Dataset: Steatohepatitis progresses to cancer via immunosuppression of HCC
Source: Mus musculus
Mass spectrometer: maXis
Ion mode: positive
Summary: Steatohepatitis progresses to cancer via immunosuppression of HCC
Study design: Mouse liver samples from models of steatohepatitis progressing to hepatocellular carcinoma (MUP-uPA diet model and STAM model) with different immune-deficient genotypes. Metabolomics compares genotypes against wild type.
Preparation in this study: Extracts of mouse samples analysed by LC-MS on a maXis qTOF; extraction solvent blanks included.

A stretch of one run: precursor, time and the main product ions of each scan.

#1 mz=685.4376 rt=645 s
strong (>30%): 685.429
medium (5-30%): 99.024 496.384 179.073 271.044 121.102 670.492 151.115 422.662 436.303 184.886 321.281 429.298 143.105 341.899 614.679 380.212 319.197 410.265 116.958 312.018 522.340 269.164 346.245 384.154 131.089 165.024 642.407

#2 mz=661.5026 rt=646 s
strong (>30%): 661.502 337.236
medium (5-30%): 347.255 338.239
weak (<5%): 355.267 659.483 432.802 186.083 424.073 632.480 280.022 348.258 439.197 115.077 315.252 434.689 658.452 292.077 550.837 202.049 247.083 336.993 486.342 149.135 423.032 495.262 531.388 170.029

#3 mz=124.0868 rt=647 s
strong (>30%): 124.086 124.037
medium (5-30%): 123.094 124.118 123.043

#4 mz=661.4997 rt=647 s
strong (>30%): 661.500 337.235
medium (5-30%): 347.258 338.237
weak (<5%): 659.485 524.511 108.085 339.241 658.471 348.251 566.544 659.365 251.049 280.242 551.334 631.931 101.026 276.111

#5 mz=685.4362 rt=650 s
strong (>30%): 685.445
medium (5-30%): 564.490 682.514 238.049 107.076 306.278 249.195 99.075 280.270 334.166 213.020 277.216 79.052 211.151 118.970 290.110 527.064 568.841 645.664 112.119 318.152 184.066 185.125 175.132 357.034 553.400 607.608 639.686

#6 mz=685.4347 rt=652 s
strong (>30%): 685.441
medium (5-30%): 683.453 166.134 381.211 653.509 639.451 682.394 95.089 147.123 282.284 562.336 641.742 233.166 196.206 415.043 606.099 109.099 681.711 300.149 184.074 683.571 254.115 81.071 174.062 383.354 683.644 683.876 271.990

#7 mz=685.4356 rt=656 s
strong (>30%): 685.432
medium (5-30%): 355.264 653.512 559.384 683.416 87.045 303.939 280.263 86.098 262.261 562.251 622.439 353.260 264.864 657.301 681.019
weak (<5%): 211.146 391.290 635.396 683.603 135.115 682.118 491.953 137.095 185.136 625.460 631.596 682.380

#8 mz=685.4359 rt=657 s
strong (>30%): 685.438
medium (5-30%): 683.479 355.259 471.929 373.283 671.426 683.018 109.104 629.442 344.904 356.272 286.145 120.089 159.122 349.283 642.447
weak (<5%): 299.277 525.290 681.620 518.842 287.035 298.261 615.763 620.429 197.045 277.208 420.215 171.112

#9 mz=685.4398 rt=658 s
strong (>30%): 685.438
medium (5-30%): 355.267 356.261 635.495 94.072 643.437 683.489 281.251 229.204 255.180 666.399 682.989 177.089 370.769 244.156 261.189 331.274 625.032 217.116 445.302
weak (<5%): 590.551 134.092 671.562 211.146 334.267 338.273 245.156 314.081

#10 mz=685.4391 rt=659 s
strong (>30%): 685.439
medium (5-30%): 355.266 544.457 683.497 683.445 665.476 642.475 306.286 213.163 544.805 164.012 153.134 227.144 359.676
weak (<5%): 205.082 583.258 682.805 101.096 211.091 349.006 650.654 555.393 668.406 81.069 210.141 326.257 373.267 433.270

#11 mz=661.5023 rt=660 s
strong (>30%): 661.501
medium (5-30%): 522.486 337.233 659.490 524.496
weak (<5%): 347.253 523.488 101.097 312.290 658.485 363.252 202.144 368.271 157.130 294.249 412.300 525.476 338.228 410.282 623.382 646.481 552.358 622.485 147.121 210.082 290.140 81.033 257.124

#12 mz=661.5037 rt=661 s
strong (>30%): 661.501
medium (5-30%): 522.491 523.491 659.485 524.522 659.581
weak (<5%): 357.247 347.277 255.253 277.235 552.327 518.443 313.281 616.540 350.268 495.284 439.209 233.111 327.294 658.748 84.080 284.310 291.212 353.260 450.294 510.120 551.272 126.129

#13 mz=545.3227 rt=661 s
strong (>30%): 545.322
medium (5-30%): 543.381 165.096 121.070 301.303 278.107 426.182 272.102
weak (<5%): 134.005 321.666 543.303 324.111 500.297 534.387 215.137 524.415 358.172 403.790 542.351 542.464 191.106 289.194 417.370 543.252 480.311 490.247 526.432 542.548

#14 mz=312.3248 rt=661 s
strong (>30%): 312.324
medium (5-30%): 139.115 178.062 88.075 211.038 288.116 167.107 244.939 270.283 155.046 306.128 266.256 136.088 177.069 310.323 111.113

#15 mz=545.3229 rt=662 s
strong (>30%): 545.320
medium (5-30%): 543.369 165.091 257.068 542.791 543.553 215.168 104.105 385.267 109.056 396.288 525.283
weak (<5%): 417.369 499.276 224.873 296.181 442.308 487.274 542.379 240.120 470.282 499.395 171.058 542.429 116.072 336.908 461.728 470.153

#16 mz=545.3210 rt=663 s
strong (>30%): 545.322
medium (5-30%): 543.397 543.114 208.143 185.138 317.003 499.494 241.146 273.092 309.198 316.150 542.412 230.151 430.378 514.307 315.208 385.164 400.288 543.076
weak (<5%): 177.104 254.147 263.131 277.089 121.064 314.277 437.309 503.358 505.298

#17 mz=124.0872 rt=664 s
strong (>30%): 124.087
medium (5-30%): 123.094 124.039

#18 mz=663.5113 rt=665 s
strong (>30%): 663.514 661.502 522.487
medium (5-30%): 523.494 607.389 525.502 360.974 661.428 495.259 253.218 524.482 504.817 522.382 137.110 187.153 660.467 177.056 224.097 248.129 251.050 327.083 455.302 158.098 184.076 442.928 608.388 627.517 660.783

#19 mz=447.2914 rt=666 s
strong (>30%): 447.286
medium (5-30%): 428.366 427.363 165.087 445.326 241.089 426.109 429.356 203.147 189.090
weak (<5%): 137.059 203.107 354.043 418.260 426.999 144.058 188.098 360.310 389.190 151.079 187.037 337.228 403.759 415.731 445.291 175.119 215.040 377.214

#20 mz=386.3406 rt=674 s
strong (>30%): 105.068 95.017 126.966 203.035 370.347 282.314 149.129 349.351 79.052 190.122 248.246 265.251 109.100 252.183 113.061 122.097 282.140 133.098 195.928
medium (5-30%): 184.055

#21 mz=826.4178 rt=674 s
strong (>30%): 826.414
medium (5-30%): 184.073 764.415 782.432 763.396 580.399 823.537 703.750 519.383 582.379 809.411 824.538 785.458 578.338 452.320 563.379 231.142 566.546 575.594 264.247 496.326 824.357 822.474 211.180 650.869 765.416 581.401 191.141

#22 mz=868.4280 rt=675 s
strong (>30%): 868.425
medium (5-30%): 622.411 824.445 624.383 501.368 562.395 561.399 806.423 563.368 684.419 623.419 807.417 666.397 502.381
weak (<5%): 669.384 808.428 605.380 809.418 866.708 388.246 745.412 545.193 546.370 641.418 386.239 545.373 826.441 865.512

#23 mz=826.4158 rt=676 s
strong (>30%): 826.413 519.379
medium (5-30%): 764.420 782.449 580.396 824.530 313.281 783.421 673.457 824.487 824.579 321.201 579.353 157.125 808.419 765.427 263.106 543.260 689.388 453.326 767.111 219.139 824.656 529.354 664.619 823.560 485.129 642.725

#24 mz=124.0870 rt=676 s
strong (>30%): 124.086
weak (<5%): 80.048

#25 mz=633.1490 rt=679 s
strong (>30%): 633.148
medium (5-30%): 373.102 357.076
weak (<5%): 631.444 372.103 494.498 629.476 631.368 447.118 223.067 371.095 285.011 631.525 356.077 629.417 377.355 452.769 445.213 299.871 315.106 334.157 625.404 630.407 210.951 624.797 159.069 555.451 406.966

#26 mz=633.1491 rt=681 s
strong (>30%): 633.151
weak (<5%): 373.102 299.065 223.061 374.095 372.099 494.489 225.063 631.427 216.145 371.105 630.441 226.042 496.534 631.467 149.042 224.065 447.105 591.992 630.504 476.486 223.792 360.030 145.043 286.009 106.144 300.088 326.273

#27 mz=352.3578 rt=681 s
strong (>30%): 352.358
medium (5-30%): 331.316 184.164 264.273 88.113 350.213 123.083 207.148 209.115 254.283 317.190 170.150 268.272 254.254 346.156 153.165 283.246 335.347 86.102 184.076 329.907 349.310 109.120 177.918

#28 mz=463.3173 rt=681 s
strong (>30%): 463.314
medium (5-30%): 113.060 241.077 318.758 132.993 181.102 322.884 403.352 123.114 237.945 441.259 167.069 187.143 226.042 358.205 446.254 216.072 278.153 300.053 275.276 460.461 437.854 461.304 257.003 279.702 427.356 433.352 443.357

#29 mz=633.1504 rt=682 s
strong (>30%): 633.149
weak (<5%): 447.110 373.099 299.074 372.100 223.061 371.107 631.455 300.067 225.051 374.104 283.050 357.079 631.500 207.037 216.145 630.539 297.085 367.312 282.058 224.067 150.050 373.191 629.424 631.403 302.055 355.064 581.916

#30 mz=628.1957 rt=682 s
strong (>30%): 371.097 355.069 223.064 285.008 225.043
medium (5-30%): 445.115 299.060 373.093 446.125 359.036 297.079 356.066 224.067 281.050 167.055 301.064 232.137 372.103 374.095 300.059 447.113 265.022 283.039 611.159 281.314 626.269 430.088 625.408

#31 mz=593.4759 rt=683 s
strong (>30%): 593.478
medium (5-30%): 591.446 590.458 321.240 299.058 355.073 163.155 337.233
weak (<5%): 590.501 115.965 577.475 248.180 265.801 345.974 376.373 509.284 535.394 134.092 217.109 317.887 330.164 563.861 239.128 388.262 391.245 279.199 295.116 315.196

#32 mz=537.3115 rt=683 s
strong (>30%): 537.308
medium (5-30%): 252.259 367.326 300.284 418.235 282.278 126.053 118.077 270.076 328.315 135.118 535.270 401.068 200.946 523.382 404.153 377.044 535.387 266.911 273.082 281.249 285.222 326.187 534.238 534.442 285.119 299.305 383.145

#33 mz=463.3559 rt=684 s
strong (>30%): 433.344 109.111 140.050 149.142 291.232 435.347 224.105 441.764 179.061 121.083 387.257 397.393 407.373 138.099 180.080 443.242 461.312 330.959 439.837 442.818 445.332 216.132 298.104 446.144 444.192 352.795 461.087 235.161

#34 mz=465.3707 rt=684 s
strong (>30%): 465.370 463.360
medium (5-30%): 463.313 400.244 334.248 463.434
weak (<5%): 340.994 223.904 402.225 95.085 384.230 336.956 199.020 420.793 191.104 435.354 225.038 352.040 418.363 435.815 250.886 310.226 416.967 185.134 303.807 359.204 389.112 424.239

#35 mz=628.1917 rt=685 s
strong (>30%): 371.101 225.049 355.069 299.062 223.064 359.027 356.077
medium (5-30%): 297.088 286.013 625.363 355.101 626.463 445.122 226.046 458.808 281.049 283.027 300.062 224.069 373.109 151.023 285.009 372.098 282.029 301.072 266.850 272.097 625.087

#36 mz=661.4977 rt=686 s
strong (>30%): 661.499
medium (5-30%): 659.471
weak (<5%): 658.453 551.324 496.267 440.208 522.497 594.484 217.136 287.207 659.515 318.208 82.947 352.227 599.442 439.203 625.379 658.496 659.393 519.852 659.176 175.090 249.043 394.263 202.123 506.165 526.370 416.332

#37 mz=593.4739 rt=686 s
strong (>30%): 593.474
medium (5-30%): 321.240 591.456 590.460 577.485 295.225
weak (<5%): 463.307 294.084 590.529 591.557 575.431 86.091 244.154 232.137 363.094 151.148 220.201 490.161 579.543 227.027 297.177 338.235 273.053 296.232 308.124 379.124 137.048 281.050

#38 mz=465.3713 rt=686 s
strong (>30%): 465.371
medium (5-30%): 463.344 445.384
weak (<5%): 184.895 445.321 144.069 131.002 359.773 109.101 299.064 367.100 446.794 230.166 299.306 323.254 445.820 201.030 377.704 423.045 435.364 455.324 462.364 303.077 435.328 446.268 181.105 378.194 436.377

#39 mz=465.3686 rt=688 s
strong (>30%): 465.373
medium (5-30%): 463.356 463.263 463.310 461.042 201.132 184.066 87.038 392.193
weak (<5%): 304.950 238.099 127.037 203.118 207.046 115.037 153.055 379.724 452.218 340.301

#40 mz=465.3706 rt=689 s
strong (>30%): 465.369 463.352
medium (5-30%): 269.133 362.317
weak (<5%): 264.056 268.178 237.115 187.106 377.209 220.037 375.989 439.847 280.821 453.810 181.121 197.060 224.097 187.145 132.090 275.199 406.138 462.347 225.047 214.125 236.991 98.982 270.939 367.284

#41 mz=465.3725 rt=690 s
strong (>30%): 465.373 463.355
medium (5-30%): 345.344 423.373 257.239 446.388 313.278 441.976 186.930 246.157 435.391 166.062 135.045 172.970 332.196 361.331 142.159 279.121 349.204 80.945 389.962 450.347 202.899 388.225 425.254 216.910 312.238
weak (<5%): 435.331

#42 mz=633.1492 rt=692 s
strong (>30%): 633.148
medium (5-30%): 630.451 631.418 631.467 301.065 295.231 355.065 182.043 235.145 300.054 357.045 337.173 371.092 233.049 573.897 495.505 501.960 549.440 109.098 171.003 230.126 298.077 85.099 133.102 188.119 629.498 630.616 120.967

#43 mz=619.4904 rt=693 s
strong (>30%): 619.488
medium (5-30%): 617.480 604.474 321.237
weak (<5%): 337.228 323.237 335.249 334.243 258.188 561.278 448.257 616.482 248.133 617.413 617.231 190.084 433.247 605.462 124.997 130.019 134.979 201.186 386.822 431.204 166.128 217.155 577.426 172.135

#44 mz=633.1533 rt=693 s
strong (>30%): 633.149
medium (5-30%): 145.091 373.096 374.091 240.130 177.055 225.052 281.036 424.748 189.981 629.556 356.729 573.536 174.070 446.122 496.277 585.433 402.491 437.364 259.098 331.223 385.267 491.119 349.177 520.373 268.862 351.179 451.163

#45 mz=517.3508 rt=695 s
strong (>30%): 517.349
medium (5-30%): 515.351 457.345 515.677 449.246 137.067 155.038 139.040 464.218 184.075 503.294 480.766 198.954 379.267 481.671 245.922 499.395 139.108 514.180 485.403 502.315 151.063 168.045 268.031 264.143 514.384 501.304 489.361

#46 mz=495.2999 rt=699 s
strong (>30%): 495.300
weak (<5%): 406.702 109.886 183.102 224.137 229.054 441.298 340.176 483.223 172.017 373.249 451.424 493.469 166.085 435.452 359.338 184.072 355.247 179.034 491.296 125.001 170.978 198.092 275.252 364.326 372.259 412.133 373.354

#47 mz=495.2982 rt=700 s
strong (>30%): 495.299
weak (<5%): 492.317 226.949 373.673 468.482 155.015 493.386 239.196 492.427 465.194 123.039 217.145 263.082 492.396 252.873 464.323 184.074 490.140 493.268 467.271 185.890 230.053 452.300 132.991 341.272 412.294 451.249 493.174

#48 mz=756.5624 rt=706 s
strong (>30%): 756.560 184.074
weak (<5%): 283.205 389.264 753.451 125.003 503.331 632.440 590.050 754.488 467.303 406.808 135.116 727.454 204.083 308.135 325.842 391.360 302.128 529.246 212.116 522.348 753.523 585.523 340.034 524.346 754.530 151.079

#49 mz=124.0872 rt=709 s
strong (>30%): 124.087
weak (<5%): 106.027

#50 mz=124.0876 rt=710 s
strong (>30%): 124.087
medium (5-30%): 102.909

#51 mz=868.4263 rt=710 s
strong (>30%): 868.421
medium (5-30%): 501.370 561.387 806.433 622.409 624.398 850.423 824.433 668.379 563.389 666.407 825.436 564.370 625.378 807.432 623.420 684.412 865.573 562.395 667.409
weak (<5%): 764.433 506.338 433.912 684.376 299.261 433.312 547.881 565.369
